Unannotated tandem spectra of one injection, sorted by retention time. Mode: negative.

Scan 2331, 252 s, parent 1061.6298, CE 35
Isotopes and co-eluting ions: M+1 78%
strong (>30%): 1015.622
medium (5-30%): 104.124 106.923 109.932 120.891 143.191 148.136 263.748 365.880 593.166 697.221 1043.556

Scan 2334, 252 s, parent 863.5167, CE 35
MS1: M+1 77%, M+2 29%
strong (>30%): 100.933 115.920 158.975
medium (5-30%): 99.057 110.984 115.924 116.991 121.959 161.053 378.777 515.276

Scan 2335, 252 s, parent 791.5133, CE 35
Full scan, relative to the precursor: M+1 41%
strong (>30%): 112.985 122.149 127.037 136.144 249.748 259.121 297.699 452.013
medium (5-30%): 88.021 104.130

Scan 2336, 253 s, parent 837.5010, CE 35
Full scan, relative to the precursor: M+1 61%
strong (>30%): 100.933 158.974 281.038 304.329 454.473 482.924 549.145 627.139 680.510
medium (5-30%): 102.099 105.135 120.834 121.910 141.919 153.914 177.146 186.979 187.925

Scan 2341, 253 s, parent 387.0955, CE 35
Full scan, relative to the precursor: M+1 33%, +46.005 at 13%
strong (>30%): 107.932 116.973 122.074 149.009 165.040 190.822

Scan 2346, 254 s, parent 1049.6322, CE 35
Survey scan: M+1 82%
strong (>30%): 1003.625
medium (5-30%): 176.787 235.763 293.357 346.781 347.226 375.861 453.371 554.238

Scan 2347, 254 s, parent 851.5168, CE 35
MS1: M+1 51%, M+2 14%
strong (>30%): 100.933 115.920 158.974
medium (5-30%): 89.873 92.093 102.964 111.035 112.061 212.871 251.886 273.702 448.759 554.555 683.639 754.102

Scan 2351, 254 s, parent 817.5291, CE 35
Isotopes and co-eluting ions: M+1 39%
strong (>30%): 112.985 182.170 202.127 225.018 251.077 263.050 378.429 401.310 427.715 763.963
medium (5-30%): 92.960 97.928 139.045 141.878

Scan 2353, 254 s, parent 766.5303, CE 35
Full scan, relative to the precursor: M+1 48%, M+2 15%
strong (>30%): 104.057 114.143 117.043 157.881 166.877 283.727 293.729 337.847 441.923 524.868 630.524 716.748 725.333

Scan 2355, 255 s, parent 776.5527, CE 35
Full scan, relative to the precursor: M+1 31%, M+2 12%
strong (>30%): 691.535
medium (5-30%): 130.087 158.023 163.041 186.123 351.301 425.278 434.372 452.383 482.395 487.324 494.403 547.545 721.663
weak (<5%): 115.009

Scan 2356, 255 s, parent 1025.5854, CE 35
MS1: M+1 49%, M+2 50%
strong (>30%): 989.608
medium (5-30%): 152.814 161.898 221.750 321.816 329.177 391.119 462.983 490.551 585.637 1025.587

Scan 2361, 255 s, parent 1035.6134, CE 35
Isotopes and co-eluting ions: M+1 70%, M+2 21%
strong (>30%): 990.611
medium (5-30%): 554.237
weak (<5%): 177.999 559.780

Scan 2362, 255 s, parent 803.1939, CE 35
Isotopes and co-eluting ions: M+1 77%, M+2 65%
strong (>30%): 149.009 165.040 223.027 239.058
medium (5-30%): 91.021 150.008 166.040 224.027 240.059

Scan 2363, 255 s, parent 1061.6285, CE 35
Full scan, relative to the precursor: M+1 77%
strong (>30%): 1015.623
medium (5-30%): 109.095 115.871 121.918 145.045 146.815 157.199 202.883 216.237 235.257 453.731 538.162 957.991 995.850

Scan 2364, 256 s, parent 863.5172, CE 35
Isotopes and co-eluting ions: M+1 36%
strong (>30%): 100.933 121.913 131.831 141.051 149.133 154.860 158.974 159.843 197.900 200.760 271.759 292.847 370.022 392.302 494.800

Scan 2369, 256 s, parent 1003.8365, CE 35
strong (>30%): 434.373 452.384 691.535
medium (5-30%): 162.112 208.162 242.835 283.945 316.928 407.909 482.395

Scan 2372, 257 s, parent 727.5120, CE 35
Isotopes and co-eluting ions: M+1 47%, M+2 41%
strong (>30%): 434.376 452.387 691.541 727.518
medium (5-30%): 130.087 168.115 186.125 425.279 482.398
weak (<5%): 199.182 282.281

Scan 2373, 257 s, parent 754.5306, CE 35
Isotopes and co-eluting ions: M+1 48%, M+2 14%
strong (>30%): 460.389 478.402 692.538 717.551 719.556
medium (5-30%): 88.969 89.975 100.933 109.113 110.976 122.905 123.141 132.045 153.838 197.986 218.820 265.319 305.915 355.686 480.404 527.452 680.782 709.455

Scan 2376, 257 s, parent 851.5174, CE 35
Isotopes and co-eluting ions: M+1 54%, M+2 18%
strong (>30%): 100.933 115.920 158.974
medium (5-30%): 406.412
weak (<5%): 99.925 155.880 232.745 286.899 334.687 536.823 638.955 673.886

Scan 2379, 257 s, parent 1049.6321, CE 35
strong (>30%): 781.479 1003.624
medium (5-30%): 121.953 121.958 150.188 155.167 159.113 185.069 195.236 885.387 888.947

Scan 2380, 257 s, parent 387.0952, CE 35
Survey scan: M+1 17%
strong (>30%): 109.950 110.011 122.043 149.009 165.040 202.846 268.775 271.910 276.143 351.081

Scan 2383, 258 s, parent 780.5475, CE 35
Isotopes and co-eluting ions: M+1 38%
strong (>30%): 118.069 121.904 150.086 161.903 290.016 481.860 717.552
medium (5-30%): 97.008

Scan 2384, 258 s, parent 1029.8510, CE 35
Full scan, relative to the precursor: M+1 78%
strong (>30%): 452.382 691.535 717.550
medium (5-30%): 103.892 121.098 174.141 194.811 197.003 434.372 460.391 478.398

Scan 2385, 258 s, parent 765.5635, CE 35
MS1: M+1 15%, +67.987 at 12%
strong (>30%): 720.560
medium (5-30%): 88.969 99.009 116.048 121.961 127.906 152.103 160.078 175.182 212.177 291.100 427.786 720.367

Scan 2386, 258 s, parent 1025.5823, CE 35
strong (>30%): 101.856 102.895 121.945 253.960 266.325 462.432

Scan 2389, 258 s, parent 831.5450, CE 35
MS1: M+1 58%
strong (>30%): 112.985
medium (5-30%): 98.015 115.862 139.006 158.888 208.768 234.770 314.135 325.780 426.353 447.761 474.523 478.397 585.744 717.551

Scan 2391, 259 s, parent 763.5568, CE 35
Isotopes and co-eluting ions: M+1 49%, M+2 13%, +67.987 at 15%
strong (>30%): 718.554
medium (5-30%): 130.086 460.388 461.391 478.399 479.402 509.413 628.520
weak (<5%): 168.113 508.409

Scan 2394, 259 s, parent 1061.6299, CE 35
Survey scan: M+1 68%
strong (>30%): 152.978 185.110 257.886 316.292 396.250 403.264 480.233 486.926 652.662 828.925 1015.621
medium (5-30%): 104.994 108.011 115.005

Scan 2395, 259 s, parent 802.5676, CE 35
strong (>30%): 460.388 478.399 717.550
medium (5-30%): 111.093 130.086 168.113 229.943 356.054 429.032 508.410 562.297
weak (<5%): 94.981 111.001

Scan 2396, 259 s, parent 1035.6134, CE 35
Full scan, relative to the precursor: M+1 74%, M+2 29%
strong (>30%): 116.959 121.064 121.879 148.069 158.975 169.005 213.108 277.159 485.262 858.386 909.192 990.610
medium (5-30%): 104.090 112.014

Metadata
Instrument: Obitrap ID-X Tribrid
Run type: pooled QC
Method: HILIC, negative ESI, metabolomics
Sample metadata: material: Bone
Study: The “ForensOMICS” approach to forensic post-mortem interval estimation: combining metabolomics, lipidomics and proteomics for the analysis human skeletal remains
